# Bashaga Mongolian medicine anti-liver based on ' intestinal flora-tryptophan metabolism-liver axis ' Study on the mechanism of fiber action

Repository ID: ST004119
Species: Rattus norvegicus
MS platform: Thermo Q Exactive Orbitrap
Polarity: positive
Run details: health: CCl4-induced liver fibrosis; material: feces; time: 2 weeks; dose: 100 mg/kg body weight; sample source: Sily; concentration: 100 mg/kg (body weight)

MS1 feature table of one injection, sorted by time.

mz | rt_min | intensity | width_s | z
200.2679 | 11.89 | 2.8e5 | 15 | -
559.5170 | 11.89 | 2.7e5 | 23 | -
200.2181 | 11.89 | 2.5e5 | 24 | -
684.2026 | 11.89 | 2.3e5 | 24 | -
721.5754 | 11.89 | 2.1e5 | 19 | -
439.3572 | 11.93 | 1.6e6 | 9 | 1
469.3288 | 11.93 | 1.1e6 | 9 | -
429.3371 | 11.93 | 1.0e6 | 9 | 1
395.3307 | 11.93 | 6.0e5 | 11 | -
193.1589 | 11.93 | 4.8e5 | 9 | -
415.3205 | 11.93 | 3.6e5 | 17 | -
398.3505 | 11.93 | 2.8e5 | 19 | -
433.3310 | 11.93 | 2.4e5 | 9 | -
445.8340 | 11.93 | 2.1e5 | 11 | -
443.3517 | 11.96 | 2.4e6 | 11 | 1
413.3775 | 11.96 | 1.5e6 | 6 | -
587.4088 | 11.96 | 7.7e5 | 15 | 1
462.4626 | 11.96 | 5.7e5 | 15 | -
476.4095 | 11.96 | 4.0e5 | 11 | -
599.4108 | 11.96 | 2.7e5 | 30 | -
141.9586 | 11.96 | 2.0e5 | 11 | -
311.1851 | 11.96 | 2.0e5 | 28 | -
615.4589 | 12.00 | 2.2e6 | 15 | 1
645.4118 | 12.00 | 2.1e6 | 17 | 1
380.2090 | 12.00 | 9.5e5 | 15 | -
627.4598 | 12.00 | 7.6e5 | 24 | 1
573.4123 | 12.00 | 6.0e5 | 23 | 1
593.4773 | 12.00 | 4.3e5 | 9 | -
629.4745 | 12.00 | 3.7e5 | 13 | -
341.2879 | 12.00 | 3.6e5 | 13 | -
435.3232 | 12.00 | 3.2e5 | 6 | -
243.0838 | 12.00 | 3.1e5 | 54 | -
675.4788 | 12.00 | 2.3e5 | 17 | -
567.5133 | 12.00 | 2.2e5 | 15 | -
601.4445 | 12.00 | 2.0e5 | 21 | -
326.1961 | 12.00 | 2.0e5 | 17 | -
455.3499 | 12.03 | 1.0e6 | 11 | 1
415.3570 | 12.03 | 8.2e5 | 13 | -
293.2472 | 12.03 | 7.6e5 | 9 | -
677.5055 | 12.03 | 3.1e5 | 13 | -
485.2493 | 12.03 | 2.8e5 | 45 | -
439.3191 | 12.03 | 2.6e5 | 11 | -
670.3628 | 12.03 | 2.2e5 | 28 | -
716.4420 | 12.03 | 1.9e5 | 11 | -
397.3098 | 12.07 | 5.7e5 | 15 | -
465.2569 | 12.07 | 4.5e5 | 6 | -
587.4662 | 12.07 | 2.6e5 | 26 | -
200.2185 | 12.07 | 2.5e5 | 30 | -
463.3772 | 12.07 | 2.1e5 | 13 | -
751.3710 | 12.07 | 2.0e5 | 39 | -
655.5253 | 12.07 | 1.9e5 | 17 | -
441.3728 | 12.10 | 1.6e6 | 17 | -
284.2946 | 12.10 | 1.2e6 | 11 | -
461.2353 | 12.10 | 2.0e5 | 43 | -
617.4745 | 12.14 | 2.5e6 | 9 | 1
200.2278 | 12.14 | 1.9e6 | 51 | -
431.3522 | 12.14 | 1.7e6 | 15 | -
501.3553 | 12.14 | 9.2e5 | 32 | 1
130.1540 | 12.14 | 9.0e5 | 34 | -
499.3395 | 12.14 | 8.6e5 | 11 | -
441.3358 | 12.14 | 4.5e5 | 15 | -
723.5366 | 12.14 | 4.1e5 | 19 | 1
577.4814 | 12.14 | 3.6e5 | 17 | -
425.3416 | 12.14 | 3.2e5 | 11 | -
281.2474 | 12.14 | 2.6e5 | 13 | -
440.2855 | 12.14 | 2.3e5 | 24 | -
716.3690 | 12.14 | 1.9e5 | 56 | -
483.3815 | 12.18 | 6.6e5 | 13 | -
110.5221 | 12.18 | 4.8e5 | 11 | -
381.3512 | 12.18 | 3.5e5 | 13 | -
299.2578 | 12.18 | 2.8e5 | 15 | -
417.2533 | 12.25 | 2.7e6 | 9 | -
393.3510 | 12.25 | 8.6e5 | 11 | -
417.2991 | 12.25 | 4.2e5 | 11 | -
679.5469 | 12.25 | 3.6e5 | 26 | 1
701.4786 | 12.25 | 3.3e5 | 13 | -
426.2332 | 12.25 | 2.5e5 | 13 | -
737.5007 | 12.25 | 2.5e5 | 28 | -
675.3188 | 12.25 | 2.0e5 | 26 | -
143.9589 | 12.25 | 2.0e5 | 19 | -
346.3100 | 12.28 | 1.5e6 | 9 | -
217.1951 | 12.28 | 7.7e5 | 9 | -
545.3231 | 12.28 | 7.4e5 | 6 | -
112.5198 | 12.28 | 6.0e5 | 22 | -
443.2947 | 12.28 | 4.4e5 | 9 | -
454.3410 | 12.32 | 1.6e6 | 13 | -
432.3590 | 12.32 | 1.5e6 | 17 | 1
413.3409 | 12.32 | 1.0e6 | 13 | -
130.1543 | 12.32 | 9.3e5 | 39 | -
469.3284 | 12.32 | 6.6e5 | 13 | -
414.3468 | 12.32 | 4.9e5 | 11 | -
132.0351 | 12.32 | 4.0e5 | 17 | -
471.3442 | 12.32 | 3.9e5 | 11 | -
151.0753 | 12.32 | 3.4e5 | 11 | -
640.4561 | 12.32 | 2.7e5 | 15 | -
200.1612 | 12.32 | 2.6e5 | 52 | -
855.6212 | 12.32 | 2.5e5 | 15 | -
369.3511 | 12.36 | 5.5e5 | 22 | -
442.3760 | 12.36 | 3.1e5 | 9 | -
649.5004 | 12.36 | 2.2e5 | 13 | -
472.3476 | 12.36 | 2.0e5 | 13 | -
409.3462 | 12.39 | 1.9e6 | 9 | 1
415.3568 | 12.39 | 1.3e6 | 15 | -
256.2633 | 12.39 | 1.2e6 | 17 | -
114.0169 | 12.39 | 4.1e5 | 43 | -
135.1168 | 12.39 | 3.4e5 | 13 | -
286.9061 | 12.39 | 2.0e5 | 28 | -
869.8803 | 12.39 | 1.9e5 | 37 | -
416.3644 | 12.43 | 2.7e6 | 13 | 1
556.5294 | 12.43 | 8.9e5 | 15 | 1
177.1637 | 12.43 | 4.7e5 | 9 | -
488.4461 | 12.43 | 3.5e5 | 6 | -
133.5301 | 12.43 | 3.3e5 | 43 | -
229.1949 | 12.43 | 2.6e5 | 24 | -
871.1191 | 12.43 | 2.4e5 | 22 | -
273.2575 | 12.43 | 2.2e5 | 9 | -
827.5892 | 12.43 | 2.2e5 | 13 | -
203.1795 | 12.43 | 2.1e5 | 11 | -
853.8804 | 12.43 | 2.1e5 | 17 | -
399.3253 | 12.46 | 2.1e6 | 9 | 1
312.3257 | 12.46 | 1.5e6 | 9 | -
425.3411 | 12.46 | 1.2e6 | 6 | -
383.3668 | 12.46 | 8.1e5 | 24 | 1
383.3306 | 12.46 | 6.7e5 | 47 | -
578.5109 | 12.46 | 5.2e5 | 15 | 1
319.2627 | 12.46 | 3.9e5 | 13 | -
189.1637 | 12.46 | 2.8e5 | 21 | -
100.9571 | 12.46 | 2.1e5 | 11 | -
826.3493 | 12.46 | 2.1e5 | 26 | -
397.3095 | 12.46 | 2.1e5 | 19 | -
200.3142 | 12.46 | 1.9e5 | 24 | -
435.3230 | 12.46 | 1.9e5 | 11 | -
201.2505 | 12.46 | 1.9e5 | 21 | -
401.3412 | 12.50 | 1.5e6 | 15 | 1
423.3227 | 12.50 | 1.4e6 | 9 | -
411.3252 | 12.50 | 9.5e5 | 11 | -
424.3262 | 12.50 | 7.7e5 | 9 | -
412.3652 | 12.50 | 7.2e5 | 11 | -
538.3883 | 12.50 | 5.3e5 | 11 | -
555.4039 | 12.50 | 4.2e5 | 6 | -
647.4845 | 12.50 | 3.9e5 | 13 | -
603.3645 | 12.50 | 3.3e5 | 17 | -
145.9855 | 12.50 | 2.8e5 | 13 | -
870.8704 | 12.50 | 2.7e5 | 21 | -
112.5179 | 12.50 | 2.6e5 | 15 | -
505.2982 | 12.50 | 2.4e5 | 19 | -
657.4690 | 12.50 | 2.1e5 | 24 | -
557.4442 | 12.50 | 1.9e5 | 22 | -
646.4147 | 12.53 | 9.7e5 | 17 | -
812.0912 | 12.53 | 2.8e5 | 11 | -
130.1671 | 12.53 | 2.7e5 | 15 | -
870.1303 | 12.53 | 2.5e5 | 13 | -
336.3252 | 12.53 | 2.4e5 | 15 | -
479.3493 | 12.53 | 2.4e5 | 13 | -
133.0327 | 12.53 | 2.2e5 | 28 | -
145.9805 | 12.57 | 2.7e5 | 28 | -
298.3100 | 12.61 | 1.3e6 | 9 | -
360.3257 | 12.61 | 7.4e5 | 9 | -
606.4240 | 12.61 | 3.4e5 | 17 | -
668.4870 | 12.61 | 2.0e5 | 13 | -
447.2866 | 12.64 | 1.9e6 | 9 | 1
425.3045 | 12.64 | 1.2e6 | 9 | 1
640.4561 | 12.64 | 4.6e5 | 15 | -
343.2215 | 12.64 | 4.4e5 | 11 | -
515.8648 | 12.64 | 3.2e5 | 17 | -
617.5113 | 12.64 | 1.9e5 | 21 | -
481.3652 | 12.68 | 1.1e6 | 9 | -
663.4221 | 12.68 | 5.5e5 | 13 | -
616.4625 | 12.68 | 3.7e5 | 9 | -
455.3497 | 12.68 | 3.2e5 | 6 | -
143.9589 | 12.68 | 2.0e5 | 13 | -
457.2540 | 12.68 | 1.9e5 | 17 | -
628.1937 | 12.71 | 1.1e6 | 9 | 1
579.4588 | 12.71 | 7.9e5 | 6 | -
142.9912 | 12.71 | 3.1e5 | 24 | -
572.3635 | 12.71 | 2.1e5 | 17 | -
397.3461 | 12.75 | 8.3e5 | 9 | 1
175.1483 | 12.75 | 4.4e5 | 11 | -
182.0178 | 12.75 | 3.1e5 | 39 | -
625.4429 | 12.75 | 2.2e5 | 26 | -
135.1168 | 12.79 | 4.1e5 | 11 | -
142.9867 | 12.79 | 3.5e5 | 30 | -
244.9976 | 12.79 | 2.6e5 | 13 | -
352.2841 | 12.82 | 9.1e5 | 6 | -
295.2627 | 12.82 | 6.8e5 | 9 | -
269.2836 | 12.82 | 3.4e5 | 13 | -
385.3461 | 12.86 | 2.0e6 | 11 | 1
403.3567 | 12.86 | 2.0e6 | 11 | -
425.3387 | 12.86 | 1.5e6 | 9 | 1
110.5220 | 12.89 | 5.8e5 | 11 | -
387.3614 | 12.89 | 2.9e5 | 13 | -
